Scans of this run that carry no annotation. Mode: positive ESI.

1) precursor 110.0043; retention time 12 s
(110.0048 | 64)
(106.0032 | 20)
(104.9997 | 62)
(101.0191 | 21)
(100.0202 | 55)
(98.0108 | 28)
(87.9892 | 19)
(86.9884 | 100)
(83.0116 | 15)
(82.0076 | 65)

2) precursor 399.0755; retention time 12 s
(399.0750 | 100)
(380.8958 | 15)
(379.9059 | 15)
(250.9377 | 67)
(234.9568 | 22)
(232.9299 | 15)
(215.0248 | 16)
(214.9159 | 20)
(179.0009 | 15)
(149.0592 | 47)

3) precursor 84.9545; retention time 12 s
(84.9545 | 100)
(84.0169 | 5)

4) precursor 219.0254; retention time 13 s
(219.0266 | 100)
(209.0539 | 12)
(208.0116 | 15)
(195.0129 | 14)
(177.0589 | 26)
(176.9102 | 11)
(154.8805 | 14)
(151.0125 | 11)
(150.0094 | 61)
(120.0016 | 12)

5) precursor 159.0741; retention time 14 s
(159.0739 | 100)
(147.0179 | 4)
(118.9788 | 2)
(116.0652 | 4)
(115.0816 | 14)
(114.0493 | 9)
(113.0668 | 48)
(112.0625 | 2)
(112.0243 | 4)
(84.0739 | 2)

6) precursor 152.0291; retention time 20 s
(152.0295 | 100)
(146.9936 | 20)
(135.0212 | 6)
(134.0322 | 8)
(128.9840 | 10)
(114.9657 | 8)
(110.9652 | 8)
(105.0178 | 10)
(89.0168 | 6)

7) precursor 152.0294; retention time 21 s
(152.0286 | 100)
(146.9941 | 6)
(134.0531 | 5)
(125.0597 | 6)
(120.0694 | 11)
(110.9720 | 5)
(107.9578 | 5)
(103.0505 | 4)
(95.0534 | 4)

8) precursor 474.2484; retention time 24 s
(343.1493 | 5)
(337.1082 | 18)
(327.0690 | 4)
(265.1377 | 5)
(195.0917 | 4)
(163.0728 | 29)
(163.0470 | 7)
(133.1049 | 8)
(132.0981 | 100)
(86.0916 | 24)

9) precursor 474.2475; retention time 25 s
(454.2201 | 6)
(343.1617 | 5)
(339.0809 | 7)
(281.0792 | 4)
(164.0750 | 5)
(163.0730 | 57)
(133.1004 | 9)
(132.0996 | 100)
(105.0316 | 5)
(86.0920 | 15)

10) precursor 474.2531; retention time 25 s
(350.9351 | 4)
(337.1126 | 7)
(315.0321 | 5)
(286.0930 | 4)
(275.0403 | 5)
(187.1041 | 5)
(163.0739 | 44)
(132.0989 | 100)
(88.0360 | 5)
(86.0919 | 11)

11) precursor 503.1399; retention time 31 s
(503.1348 | 100)
(412.0880 | 7)
(386.0255 | 8)
(384.0224 | 7)
(341.0846 | 27)
(340.0830 | 12)
(271.0981 | 8)
(262.8977 | 8)
(173.0844 | 11)
(169.0278 | 10)

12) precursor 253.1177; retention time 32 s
(237.2264 | 8)
(236.0738 | 26)
(235.0688 | 100)
(229.0441 | 9)
(195.1049 | 16)
(194.1266 | 11)
(191.0237 | 10)
(182.0804 | 11)
(139.0336 | 82)
(120.0759 | 53)

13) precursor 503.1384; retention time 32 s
(503.1387 | 100)
(388.0977 | 5)
(341.0793 | 25)
(340.0692 | 8)
(271.0905 | 6)
(271.0595 | 7)
(243.0935 | 5)
(242.0192 | 5)
(177.0144 | 5)
(173.0102 | 8)

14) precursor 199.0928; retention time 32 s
(199.0915 | 100)
(176.9722 | 9)
(174.9868 | 7)
(173.0098 | 11)
(159.0738 | 8)
(156.0757 | 7)
(144.0416 | 8)
(139.0398 | 9)
(128.9481 | 9)
(84.0386 | 11)

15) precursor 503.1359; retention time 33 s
(503.1372 | 100)
(433.2159 | 8)
(397.0989 | 9)
(341.0823 | 21)
(316.0153 | 7)
(265.0007 | 9)
(229.9778 | 9)
(189.0104 | 9)
(161.0198 | 10)
(97.0245 | 10)

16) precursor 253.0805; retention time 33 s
(253.0802 | 37)
(236.0697 | 10)
(235.0713 | 100)
(235.0309 | 6)
(235.0058 | 7)
(217.0630 | 16)
(209.0725 | 6)
(206.1864 | 7)
(192.0706 | 5)
(120.0774 | 9)

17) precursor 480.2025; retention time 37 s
(373.1001 | 3)
(337.1022 | 5)
(307.1538 | 3)
(244.8621 | 3)
(209.1094 | 3)
(167.0860 | 12)
(166.0845 | 100)
(166.0361 | 5)
(149.0582 | 11)
(120.0781 | 22)

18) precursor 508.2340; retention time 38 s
(441.1659 | 5)
(338.1020 | 5)
(337.1031 | 14)
(242.9517 | 5)
(167.0876 | 15)
(166.0838 | 100)
(149.0537 | 6)
(125.0941 | 5)
(120.0763 | 9)
(113.0693 | 5)

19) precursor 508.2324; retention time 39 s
(505.3288 | 7)
(495.1429 | 7)
(467.1615 | 6)
(467.0329 | 7)
(338.1121 | 13)
(337.0995 | 27)
(308.1443 | 7)
(166.0859 | 100)
(163.0872 | 11)
(120.0786 | 15)

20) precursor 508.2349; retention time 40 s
(388.0345 | 7)
(365.1333 | 9)
(345.9612 | 7)
(339.0555 | 7)
(337.1044 | 100)
(309.1530 | 7)
(167.0983 | 13)
(166.0836 | 93)
(163.0709 | 19)
(120.0772 | 19)

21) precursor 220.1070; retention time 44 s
(220.1079 | 16)
(201.1249 | 3)
(177.1169 | 11)
(176.1172 | 100)
(175.0778 | 5)
(173.1265 | 4)
(132.0993 | 7)
(132.0468 | 3)
(95.0548 | 4)
(94.0606 | 3)

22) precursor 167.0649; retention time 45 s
(167.0651 | 100)
(163.0157 | 6)
(143.9896 | 9)
(137.0507 | 8)
(128.0334 | 8)
(125.9846 | 24)
(120.0794 | 51)
(118.9983 | 8)
(97.0945 | 6)
(84.9547 | 29)

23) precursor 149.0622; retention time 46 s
(147.0451 | 15)
(146.0423 | 16)
(134.0366 | 14)
(134.0187 | 17)
(127.9940 | 20)
(105.0278 | 100)
(100.1196 | 77)
(84.0362 | 15)

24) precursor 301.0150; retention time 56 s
(234.1613 | 8)
(223.0556 | 14)
(222.0578 | 11)
(221.0551 | 100)
(204.0307 | 12)
(186.0908 | 25)
(185.0835 | 8)
(149.0747 | 9)
(128.1075 | 10)
(86.0905 | 8)

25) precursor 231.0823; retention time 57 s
(231.0844 | 100)
(221.0555 | 45)
(209.0717 | 33)
(202.9815 | 38)
(193.0690 | 37)
(193.0174 | 29)
(186.9538 | 35)
(115.9966 | 51)
(105.0312 | 35)
(94.0594 | 29)

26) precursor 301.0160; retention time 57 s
(243.0626 | 4)
(230.0801 | 4)
(223.0552 | 24)
(222.0595 | 12)
(221.0575 | 100)
(205.0471 | 5)
(205.0220 | 5)
(192.8835 | 5)
(186.0901 | 25)
(185.0808 | 10)

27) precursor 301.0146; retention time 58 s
(301.0116 | 22)
(281.1102 | 4)
(257.0551 | 3)
(223.0564 | 17)
(222.0610 | 24)
(221.0578 | 100)
(205.0331 | 4)
(186.0897 | 25)
(157.0794 | 14)
(108.0533 | 3)

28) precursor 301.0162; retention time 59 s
(224.0552 | 4)
(223.0577 | 24)
(222.0591 | 18)
(221.0571 | 100)
(207.0766 | 3)
(205.0419 | 3)
(187.0931 | 3)
(186.0889 | 22)
(185.0766 | 7)
(157.0828 | 15)

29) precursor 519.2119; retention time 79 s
(381.2150 | 11)
(371.1828 | 10)
(338.1052 | 32)
(337.1482 | 11)
(337.1046 | 83)
(283.1472 | 10)
(206.1045 | 12)
(205.0943 | 100)
(188.0672 | 78)
(132.0784 | 9)

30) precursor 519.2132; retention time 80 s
(472.9966 | 5)
(338.1117 | 12)
(337.1092 | 19)
(279.1158 | 6)
(207.0805 | 5)
(206.0997 | 8)
(205.0963 | 59)
(189.0730 | 21)
(188.0703 | 100)
(143.0695 | 6)

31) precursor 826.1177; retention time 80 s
(722.8140 | 2)
(625.5861 | 3)
(624.0463 | 2)
(623.0287 | 18)
(622.0317 | 100)
(558.0112 | 2)
(207.0746 | 2)
(206.0899 | 2)
(205.0982 | 19)
(188.0679 | 18)

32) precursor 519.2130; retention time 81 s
(487.5480 | 7)
(407.4400 | 4)
(338.1078 | 4)
(337.1052 | 28)
(239.0506 | 4)
(206.1026 | 11)
(205.0964 | 100)
(189.0718 | 10)
(188.0689 | 75)
(146.0578 | 9)

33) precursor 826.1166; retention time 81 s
(624.0313 | 3)
(623.0296 | 16)
(622.0275 | 100)
(617.2187 | 1)
(540.0041 | 4)
(393.9676 | 2)
(206.0980 | 2)
(205.0984 | 11)
(189.0662 | 2)
(188.0687 | 11)

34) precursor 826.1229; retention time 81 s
(624.0350 | 4)
(623.0269 | 13)
(622.0279 | 100)
(540.0165 | 2)
(477.9893 | 2)
(206.1029 | 7)
(205.0953 | 35)
(189.0709 | 4)
(188.0686 | 15)
(146.0566 | 2)

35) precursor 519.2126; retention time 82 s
(425.9778 | 3)
(387.4251 | 4)
(337.1490 | 3)
(337.1027 | 9)
(261.0525 | 3)
(206.0992 | 11)
(205.0965 | 100)
(189.0714 | 12)
(188.0682 | 78)
(146.0573 | 6)

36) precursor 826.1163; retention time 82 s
(623.1982 | 1)
(623.0290 | 13)
(622.9667 | 1)
(622.0294 | 100)
(621.9258 | 3)
(540.0092 | 1)
(477.9763 | 1)
(206.0944 | 2)
(205.0951 | 22)
(188.0674 | 16)

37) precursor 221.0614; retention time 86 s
(221.0584 | 100)
(216.9689 | 8)
(196.9186 | 7)
(186.0897 | 12)
(179.0603 | 8)
(167.0613 | 8)
(165.0020 | 8)
(149.0086 | 8)
(132.9875 | 9)
(105.0273 | 22)

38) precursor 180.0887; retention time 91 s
(180.0906 | 68)
(176.9828 | 5)
(171.0846 | 100)
(163.0530 | 5)
(159.9680 | 4)
(144.0592 | 4)
(143.1080 | 3)
(125.0916 | 6)
(99.0398 | 5)
(86.0906 | 6)

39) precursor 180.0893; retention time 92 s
(180.0890 | 61)
(172.0832 | 4)
(171.0839 | 100)
(170.0806 | 5)
(162.0772 | 16)
(151.0581 | 4)
(144.0585 | 4)
(143.1039 | 10)
(125.0914 | 7)
(105.0283 | 4)

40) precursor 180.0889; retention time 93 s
(180.0903 | 56)
(173.0769 | 4)
(171.0837 | 100)
(170.9522 | 3)
(162.0774 | 6)
(159.0648 | 4)
(148.0454 | 3)
(144.0574 | 4)
(143.0966 | 7)
(125.0951 | 4)

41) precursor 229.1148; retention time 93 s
(229.1183 | 48)
(204.9660 | 8)
(184.1162 | 20)
(183.1107 | 100)
(149.0581 | 8)
(118.0829 | 33)
(116.0655 | 16)
(86.0915 | 18)
(85.0424 | 10)
(84.0393 | 11)

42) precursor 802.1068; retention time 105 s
(705.9958 | 6)
(644.0029 | 19)
(630.8820 | 5)
(536.0172 | 5)
(337.1071 | 5)
(297.9792 | 6)
(184.1044 | 7)
(183.0996 | 43)
(182.0759 | 10)
(181.0820 | 100)

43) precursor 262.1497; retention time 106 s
(245.0925 | 10)
(244.1205 | 24)
(198.1102 | 53)
(170.0556 | 14)
(135.1133 | 9)
(133.0916 | 8)
(132.0986 | 100)
(130.0462 | 31)
(105.0329 | 9)
(86.0913 | 59)

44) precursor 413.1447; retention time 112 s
(413.1437 | 100)
(334.0951 | 8)
(322.9672 | 8)
(257.0343 | 7)
(251.0872 | 12)
(246.9829 | 10)
(239.0997 | 7)
(215.1422 | 8)
(206.0742 | 7)
(149.0591 | 23)

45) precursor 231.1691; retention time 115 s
(203.9979 | 78)
(197.0050 | 59)
(186.0410 | 69)
(185.1611 | 100)
(178.0055 | 61)
(173.0104 | 67)
(156.0639 | 55)
(155.0582 | 55)
(116.0697 | 76)
(86.0930 | 61)

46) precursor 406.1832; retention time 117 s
(388.6758 | 12)
(388.1714 | 31)
(379.1639 | 20)
(350.6723 | 18)
(326.1419 | 12)
(301.1327 | 56)
(211.1149 | 20)
(183.1108 | 100)
(130.0443 | 14)
(84.0371 | 15)

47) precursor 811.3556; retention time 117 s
(811.3594 | 100)
(794.3359 | 5)
(666.2885 | 5)
(537.2564 | 6)
(536.2314 | 3)
(508.2601 | 7)
(452.0331 | 4)
(448.0426 | 4)
(413.1701 | 4)
(195.0606 | 3)

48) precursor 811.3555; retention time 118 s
(811.3634 | 100)
(796.8160 | 7)
(777.3635 | 6)
(680.9891 | 6)
(483.0749 | 6)
(477.0340 | 6)
(439.9806 | 6)
(413.1824 | 9)
(377.1501 | 7)
(269.1134 | 7)

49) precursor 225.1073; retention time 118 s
(225.1076 | 100)
(200.9693 | 13)
(180.0399 | 8)
(166.1211 | 6)
(162.0506 | 8)
(159.9650 | 8)
(151.0680 | 7)
(145.0521 | 8)
(127.1078 | 7)
(84.9549 | 8)

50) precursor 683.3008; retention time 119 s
(683.2987 | 100)
(604.5906 | 13)
(536.2379 | 12)
(386.1700 | 11)
(368.1490 | 10)
(366.1389 | 63)
(365.1371 | 32)
(338.1114 | 11)
(337.1097 | 28)
(285.1134 | 16)

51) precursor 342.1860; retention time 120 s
(323.1473 | 9)
(282.0861 | 7)
(276.0791 | 9)
(224.0617 | 10)
(183.0950 | 8)
(181.0818 | 15)
(163.0728 | 100)
(158.1133 | 9)
(156.0748 | 45)
(105.0292 | 15)

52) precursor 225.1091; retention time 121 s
(225.1075 | 100)
(215.9396 | 5)
(209.1508 | 5)
(206.0839 | 4)
(179.0987 | 6)
(165.0545 | 5)
(164.1044 | 4)
(155.0962 | 4)
(151.1100 | 6)
(130.9939 | 4)

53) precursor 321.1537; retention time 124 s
(321.1523 | 100)
(304.1474 | 13)
(303.1404 | 68)
(280.1767 | 16)
(264.0591 | 9)
(248.0552 | 7)
(246.9787 | 9)
(218.1805 | 7)
(128.0755 | 7)
(95.0712 | 8)

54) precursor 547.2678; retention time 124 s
(547.2647 | 11)
(428.0463 | 9)
(417.1974 | 9)
(376.9529 | 9)
(339.1122 | 10)
(338.1043 | 31)
(337.1537 | 10)
(337.1044 | 100)
(312.0752 | 10)
(233.0578 | 10)

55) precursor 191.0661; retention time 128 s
(191.0679 | 43)
(181.0253 | 4)
(172.0948 | 5)
(145.1010 | 16)
(144.0997 | 100)
(137.0928 | 4)
(130.0897 | 4)
(128.0674 | 5)
(102.0581 | 4)
(99.0406 | 4)

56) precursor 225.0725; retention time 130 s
(225.0721 | 100)
(200.9722 | 7)
(191.1421 | 8)
(179.0291 | 7)
(161.0956 | 6)
(151.0350 | 6)
(138.0950 | 6)
(125.0570 | 5)
(111.0793 | 5)
(99.0409 | 5)

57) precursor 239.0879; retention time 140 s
(239.0868 | 100)
(210.0589 | 8)
(209.0642 | 9)
(205.1225 | 8)
(164.0696 | 11)
(161.1129 | 8)
(145.1100 | 8)
(144.9919 | 8)
(136.9115 | 8)
(111.0765 | 8)

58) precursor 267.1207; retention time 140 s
(267.1211 | 100)
(251.1246 | 11)
(250.1378 | 11)
(249.1228 | 29)
(233.1160 | 11)
(229.0885 | 12)
(209.1244 | 12)
(177.0464 | 13)
(167.0609 | 10)
(165.0449 | 10)

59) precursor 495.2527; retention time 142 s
(495.2495 | 17)
(493.2323 | 3)
(437.2087 | 3)
(436.2244 | 24)
(435.2213 | 100)
(337.1021 | 8)
(281.1357 | 4)
(277.1081 | 4)
(251.1230 | 12)
(148.0645 | 3)

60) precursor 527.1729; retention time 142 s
(527.1766 | 100)
(465.1801 | 10)
(381.0265 | 11)
(365.1377 | 13)
(329.0819 | 9)
(283.1518 | 19)
(281.1329 | 17)
(267.1208 | 12)
(253.1093 | 12)
(251.1277 | 35)

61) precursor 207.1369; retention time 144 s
(194.1042 | 42)
(178.0517 | 92)
(164.0575 | 43)
(153.0871 | 42)
(137.1306 | 53)
(123.0932 | 58)
(119.0800 | 100)
(113.0602 | 50)
(95.0831 | 47)
(85.0667 | 60)

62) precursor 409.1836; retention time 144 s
(409.1870 | 54)
(407.6624 | 4)
(407.1889 | 100)
(363.0902 | 3)
(361.1836 | 3)
(350.1841 | 4)
(349.1794 | 6)
(261.0677 | 5)
(249.1185 | 4)
(209.0766 | 6)

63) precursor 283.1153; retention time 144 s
(283.1160 | 100)
(281.1336 | 13)
(281.0947 | 10)
(277.0387 | 4)
(268.0793 | 6)
(267.1503 | 4)
(266.1447 | 8)
(265.1392 | 26)
(259.0261 | 10)
(221.1094 | 4)

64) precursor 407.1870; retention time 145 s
(407.1893 | 100)
(405.1750 | 10)
(315.1273 | 12)
(282.0826 | 11)
(262.0641 | 7)
(261.0785 | 8)
(249.1118 | 8)
(209.0763 | 22)
(159.0956 | 10)
(151.0749 | 9)

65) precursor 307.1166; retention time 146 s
(307.1139 | 100)
(305.1601 | 12)
(296.1958 | 9)
(234.0667 | 10)
(230.0918 | 9)
(192.1025 | 11)
(167.1049 | 10)
(164.0412 | 10)
(139.0375 | 9)
(115.0830 | 12)

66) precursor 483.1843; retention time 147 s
(483.1849 | 100)
(386.2016 | 7)
(369.2090 | 6)
(283.1451 | 12)
(282.1382 | 7)
(281.1396 | 8)
(271.0327 | 7)
(223.1019 | 9)
(137.0559 | 7)
(133.0399 | 6)

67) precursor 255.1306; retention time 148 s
(232.1567 | 7)
(221.0797 | 13)
(197.0024 | 6)
(196.1064 | 11)
(195.0964 | 100)
(195.0614 | 6)
(172.1272 | 8)
(151.0720 | 7)
(133.0976 | 5)
(83.0437 | 5)

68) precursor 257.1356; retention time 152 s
(257.1379 | 100)
(239.1263 | 17)
(237.0773 | 12)
(231.0527 | 11)
(216.0792 | 9)
(190.0802 | 9)
(183.1038 | 9)
(144.0892 | 10)
(117.0565 | 10)
(90.0490 | 9)

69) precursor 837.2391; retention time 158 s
(685.7393 | 2)
(575.2090 | 4)
(288.0205 | 4)
(287.0157 | 29)
(286.0219 | 11)
(285.0216 | 100)
(267.1212 | 7)
(249.1118 | 8)
(157.0097 | 2)
(156.0097 | 14)

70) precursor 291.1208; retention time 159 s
(291.1200 | 100)
(289.1329 | 10)
(271.1491 | 7)
(239.0847 | 7)
(191.0613 | 7)
(169.0796 | 12)
(161.1264 | 13)
(139.0472 | 7)
(125.0483 | 7)
(107.0830 | 7)

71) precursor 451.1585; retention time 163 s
(451.1600 | 99)
(449.2217 | 11)
(351.1842 | 9)
(285.0663 | 9)
(268.0807 | 12)
(267.1553 | 14)
(233.0627 | 7)
(186.0842 | 14)
(185.0799 | 100)
(153.0541 | 15)

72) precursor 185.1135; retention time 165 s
(185.1151 | 100)
(167.1035 | 16)
(167.0244 | 10)
(164.1172 | 5)
(162.0730 | 8)
(161.0715 | 7)
(158.9663 | 11)
(153.0521 | 13)
(145.1025 | 6)
(83.0828 | 6)

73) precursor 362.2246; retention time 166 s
(330.1341 | 44)
(327.2231 | 69)
(321.0842 | 64)
(307.1220 | 47)
(183.0257 | 73)
(164.0797 | 57)
(163.0735 | 49)
(133.0848 | 100)
(105.0240 | 40)
(89.0566 | 99)

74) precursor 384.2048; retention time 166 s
(384.2053 | 100)
(382.2286 | 7)
(382.1890 | 12)
(381.6974 | 10)
(365.1954 | 7)
(364.1943 | 7)
(276.0973 | 6)
(131.0683 | 6)
(121.0633 | 8)
(89.0565 | 6)

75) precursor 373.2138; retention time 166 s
(212.1728 | 10)
(211.1674 | 100)
(209.1526 | 10)
(193.1564 | 44)
(191.1432 | 17)
(175.1468 | 22)
(149.0632 | 9)
(137.0932 | 15)
(135.1154 | 16)
(133.0978 | 24)

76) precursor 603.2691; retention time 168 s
(433.1725 | 4)
(417.1711 | 4)
(416.1672 | 20)
(415.1636 | 100)
(264.0830 | 2)
(263.0808 | 14)
(246.0711 | 1)
(245.0693 | 13)
(227.0593 | 5)
(209.0461 | 1)

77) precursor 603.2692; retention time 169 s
(433.1826 | 3)
(417.1707 | 4)
(416.1657 | 23)
(415.1635 | 100)
(365.1355 | 1)
(291.1188 | 5)
(263.0803 | 15)
(245.0690 | 9)
(227.0558 | 5)
(209.0456 | 2)

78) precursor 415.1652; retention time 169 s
(415.1669 | 100)
(413.2103 | 37)
(413.1750 | 28)
(263.0811 | 76)
(245.0675 | 56)
(227.0565 | 17)
(177.1104 | 31)
(166.0864 | 16)
(133.0837 | 36)
(89.0553 | 24)

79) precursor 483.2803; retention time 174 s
(481.2785 | 51)
(481.2420 | 87)
(481.2110 | 45)
(232.1236 | 30)
(188.1017 | 55)
(177.1122 | 45)
(166.0876 | 56)
(144.0736 | 35)
(133.0831 | 100)
(89.0559 | 60)

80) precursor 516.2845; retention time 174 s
(516.2816 | 100)
(514.2950 | 3)
(513.7770 | 7)
(513.2722 | 5)
(513.2291 | 5)
(505.2957 | 7)
(166.0898 | 3)
(144.0789 | 5)
(133.0846 | 3)
(89.0538 | 4)

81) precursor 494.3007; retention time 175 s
(491.7688 | 37)
(284.1592 | 21)
(283.1510 | 28)
(281.1355 | 26)
(233.0734 | 33)
(177.1101 | 67)
(155.0984 | 62)
(133.0833 | 83)
(124.0759 | 28)
(89.0532 | 100)

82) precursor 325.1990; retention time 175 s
(325.2020 | 100)
(323.1891 | 31)
(323.1448 | 25)
(289.1924 | 10)
(283.0289 | 10)
(267.0490 | 10)
(230.0711 | 58)
(212.1003 | 11)
(191.1018 | 9)
(95.0491 | 9)

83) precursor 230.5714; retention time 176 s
(225.0642 | 27)
(215.0209 | 37)
(207.0543 | 21)
(197.0120 | 48)
(179.0015 | 30)
(160.9888 | 23)
(150.0604 | 15)
(149.0569 | 43)
(145.0140 | 13)
(105.0290 | 100)

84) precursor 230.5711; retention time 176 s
(225.0626 | 12)
(215.0219 | 48)
(207.0526 | 25)
(197.0112 | 56)
(181.0343 | 16)
(179.0002 | 32)
(163.0249 | 20)
(160.9894 | 12)
(149.0575 | 42)
(105.0295 | 100)

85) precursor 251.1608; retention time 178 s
(251.1606 | 100)
(247.0831 | 7)
(229.0705 | 6)
(227.0906 | 6)
(217.0771 | 6)
(216.9913 | 8)
(179.1408 | 6)
(179.0764 | 11)
(165.0849 | 7)
(149.0943 | 9)

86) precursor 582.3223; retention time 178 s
(582.3246 | 100)
(579.8263 | 10)
(579.3445 | 4)
(579.2924 | 6)
(579.2477 | 4)
(571.3286 | 7)
(337.0998 | 10)
(267.1585 | 6)
(254.1423 | 5)
(89.0531 | 5)

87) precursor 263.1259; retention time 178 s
(263.1242 | 100)
(247.1414 | 7)
(245.1382 | 9)
(244.1310 | 7)
(225.1464 | 7)
(218.0755 | 7)
(203.0636 | 6)
(155.1047 | 6)
(131.0000 | 7)
(105.0369 | 7)

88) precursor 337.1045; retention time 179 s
(337.1048 | 100)
(335.1814 | 16)
(279.1317 | 1)
(257.0887 | 1)
(246.1307 | 1)
(228.0988 | 1)
(223.1280 | 1)
(221.0794 | 1)
(165.0466 | 1)
(131.0530 | 1)

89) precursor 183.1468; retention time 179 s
(183.1452 | 41)
(177.9860 | 17)
(176.0818 | 8)
(165.0937 | 12)
(159.9661 | 25)
(156.1366 | 100)
(143.0544 | 11)
(141.9512 | 7)
(132.0914 | 12)
(125.0627 | 9)

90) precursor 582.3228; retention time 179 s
(582.3242 | 100)
(337.1014 | 37)
(268.0808 | 18)
(267.1596 | 21)
(221.1418 | 25)
(199.1222 | 21)
(177.1119 | 39)
(144.0753 | 16)
(133.0842 | 51)
(89.0543 | 16)

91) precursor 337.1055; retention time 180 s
(337.1042 | 100)
(335.1824 | 23)
(322.1809 | 1)
(321.1718 | 1)
(291.1563 | 1)
(261.0963 | 1)
(207.0968 | 1)
(181.0511 | 1)
(155.1060 | 1)
(93.0684 | 1)

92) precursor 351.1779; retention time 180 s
(351.1810 | 100)
(349.2014 | 16)
(349.1644 | 32)
(333.1585 | 5)
(294.1409 | 6)
(293.1370 | 12)
(277.1041 | 17)
(236.0988 | 8)
(235.0947 | 35)
(229.0992 | 6)

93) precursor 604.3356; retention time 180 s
(604.3370 | 100)
(601.8477 | 8)
(601.3206 | 11)
(365.1363 | 10)
(351.1820 | 8)
(337.0956 | 9)
(177.1118 | 12)
(133.0850 | 21)
(124.0773 | 7)
(89.0546 | 22)

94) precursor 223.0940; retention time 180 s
(223.0940 | 100)
(213.0803 | 6)
(207.1015 | 5)
(205.0994 | 5)
(196.0786 | 4)
(185.0939 | 4)
(178.1188 | 4)
(173.0472 | 4)
(143.1082 | 4)
(105.0273 | 13)

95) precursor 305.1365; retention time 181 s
(305.1353 | 100)
(303.1336 | 7)
(295.1474 | 4)
(279.1644 | 5)
(270.1922 | 9)
(229.1429 | 4)
(188.1286 | 4)
(180.0892 | 4)
(155.0666 | 4)
(144.0433 | 4)

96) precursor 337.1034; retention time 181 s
(337.1042 | 100)
(335.1827 | 14)
(335.1491 | 2)
(272.0985 | 1)
(267.1228 | 1)
(255.1099 | 1)
(246.1029 | 1)
(240.1135 | 1)
(217.8251 | 1)
(173.0675 | 1)

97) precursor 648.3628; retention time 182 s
(648.3625 | 30)
(645.8997 | 4)
(443.2158 | 3)
(393.1945 | 6)
(338.1106 | 10)
(337.1052 | 100)
(320.1786 | 3)
(305.1333 | 3)
(265.1705 | 4)
(177.1131 | 5)

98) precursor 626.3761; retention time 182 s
(624.3206 | 4)
(624.0339 | 26)
(623.3795 | 3)
(623.3333 | 3)
(623.0333 | 100)
(622.0339 | 4)
(559.0159 | 3)
(541.0112 | 6)
(221.1404 | 3)
(177.1117 | 3)

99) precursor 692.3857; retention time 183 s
(692.3892 | 100)
(690.3967 | 15)
(689.9173 | 17)
(471.1854 | 13)
(435.1611 | 14)
(377.1572 | 29)
(351.1743 | 13)
(337.0999 | 23)
(324.1461 | 13)
(131.0860 | 21)

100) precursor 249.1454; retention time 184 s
(249.1463 | 100)
(228.1055 | 5)
(218.1027 | 5)
(214.0971 | 7)
(181.0336 | 5)
(178.0508 | 6)
(171.0967 | 5)
(151.1086 | 5)
(131.0686 | 5)
(107.0460 | 5)

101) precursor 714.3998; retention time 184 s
(714.4022 | 100)
(712.4278 | 17)
(564.2144 | 12)
(541.0408 | 12)
(475.2420 | 13)
(403.2471 | 14)
(349.1623 | 17)
(337.0951 | 12)
(326.2022 | 12)
(133.0824 | 17)

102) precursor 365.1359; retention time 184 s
(365.1368 | 100)
(363.2116 | 10)
(363.1785 | 12)
(332.1432 | 3)
(311.1612 | 3)
(302.1455 | 3)
(301.1465 | 5)
(251.0808 | 3)
(151.0689 | 3)
(149.0578 | 6)

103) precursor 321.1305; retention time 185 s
(321.1302 | 100)
(319.1512 | 10)
(313.1337 | 3)
(301.2050 | 3)
(235.1264 | 3)
(235.0938 | 3)
(232.1328 | 3)
(227.1420 | 3)
(159.0843 | 4)
(127.0683 | 3)

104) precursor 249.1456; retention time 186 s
(249.1462 | 100)
(247.0764 | 26)
(241.0891 | 7)
(236.1183 | 7)
(218.1009 | 8)
(192.1117 | 8)
(191.0773 | 8)
(178.0555 | 7)
(157.0546 | 6)
(147.0772 | 6)

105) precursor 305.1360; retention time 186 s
(305.1367 | 100)
(303.0818 | 6)
(291.2170 | 5)
(289.1496 | 9)
(251.2024 | 7)
(175.0853 | 6)
(145.0938 | 5)
(137.0453 | 4)
(132.1006 | 5)
(83.0436 | 5)

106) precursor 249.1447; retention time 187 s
(249.1454 | 100)
(235.9654 | 3)
(227.1445 | 3)
(218.1077 | 3)
(215.0319 | 3)
(207.0724 | 3)
(193.0956 | 3)
(159.0663 | 3)
(141.0518 | 3)
(97.0577 | 3)

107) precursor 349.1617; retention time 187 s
(349.1641 | 100)
(347.1873 | 9)
(347.1523 | 10)
(245.1500 | 11)
(235.1275 | 8)
(214.0236 | 9)
(210.0303 | 8)
(153.0887 | 11)
(150.0570 | 11)
(115.0677 | 9)

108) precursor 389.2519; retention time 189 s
(389.2510 | 100)
(387.2286 | 3)
(387.1776 | 9)
(355.1617 | 4)
(277.1705 | 3)
(247.1335 | 4)
(204.1078 | 4)
(186.1098 | 3)
(167.1048 | 5)
(166.1623 | 4)

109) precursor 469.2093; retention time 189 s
(469.2055 | 100)
(467.2653 | 66)
(467.2180 | 14)
(466.2705 | 25)
(451.2518 | 11)
(449.2576 | 10)
(449.2321 | 9)
(349.1614 | 9)
(271.0823 | 9)
(99.0332 | 10)

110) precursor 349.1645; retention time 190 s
(349.1652 | 100)
(347.1854 | 9)
(347.1462 | 7)
(333.2050 | 5)
(327.1786 | 4)
(311.2397 | 4)
(275.2021 | 4)
(161.0695 | 3)
(155.0645 | 5)
(109.0978 | 5)

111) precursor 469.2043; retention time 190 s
(469.2080 | 100)
(467.2746 | 54)
(467.2267 | 20)
(466.3007 | 7)
(466.2516 | 12)
(451.2848 | 8)
(333.1517 | 6)
(325.1632 | 8)
(179.0661 | 8)
(127.0680 | 6)

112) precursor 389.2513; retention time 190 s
(389.2523 | 100)
(387.2045 | 19)
(387.1768 | 8)
(369.1884 | 7)
(270.1238 | 7)
(257.1214 | 7)
(233.0733 | 10)
(195.1040 | 11)
(131.0662 | 10)
(97.0639 | 11)

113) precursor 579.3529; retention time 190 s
(577.3242 | 87)
(577.2812 | 100)
(474.2949 | 32)
(408.6645 | 30)
(366.1403 | 63)
(365.1329 | 68)
(337.1041 | 69)
(265.1376 | 90)
(199.1146 | 33)
(133.0827 | 30)

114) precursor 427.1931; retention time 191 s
(427.1930 | 100)
(425.2547 | 9)
(425.2047 | 14)
(425.1643 | 7)
(424.2370 | 12)
(381.2924 | 6)
(253.1005 | 7)
(159.1176 | 11)
(139.0698 | 9)
(99.0379 | 6)

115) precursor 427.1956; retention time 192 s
(427.1938 | 100)
(425.2778 | 10)
(425.2202 | 19)
(363.1546 | 6)
(351.2131 | 4)
(255.0452 | 5)
(251.1304 | 4)
(223.1292 | 6)
(191.1437 | 5)
(181.1190 | 6)

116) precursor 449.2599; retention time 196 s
(447.2351 | 58)
(447.1974 | 100)
(431.2700 | 62)
(406.2374 | 24)
(389.1510 | 30)
(363.2155 | 27)
(335.1815 | 27)
(247.0874 | 26)
(236.0990 | 24)
(181.1188 | 33)

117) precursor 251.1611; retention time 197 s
(251.1607 | 100)
(241.0248 | 3)
(206.1683 | 4)
(195.0430 | 4)
(187.1069 | 7)
(184.0030 | 4)
(175.1494 | 4)
(167.1032 | 5)
(152.0392 | 4)
(148.1168 | 3)

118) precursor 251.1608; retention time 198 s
(251.1619 | 100)
(215.1474 | 3)
(214.1041 | 7)
(200.0651 | 3)
(188.0674 | 4)
(167.1038 | 4)
(154.0750 | 5)
(149.0930 | 6)
(147.0479 | 3)
(122.0195 | 3)

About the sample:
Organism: Homo sapiens
Mass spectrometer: maXis
Run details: material: skin; clinical group: healthy
Study: DrugMetabolism
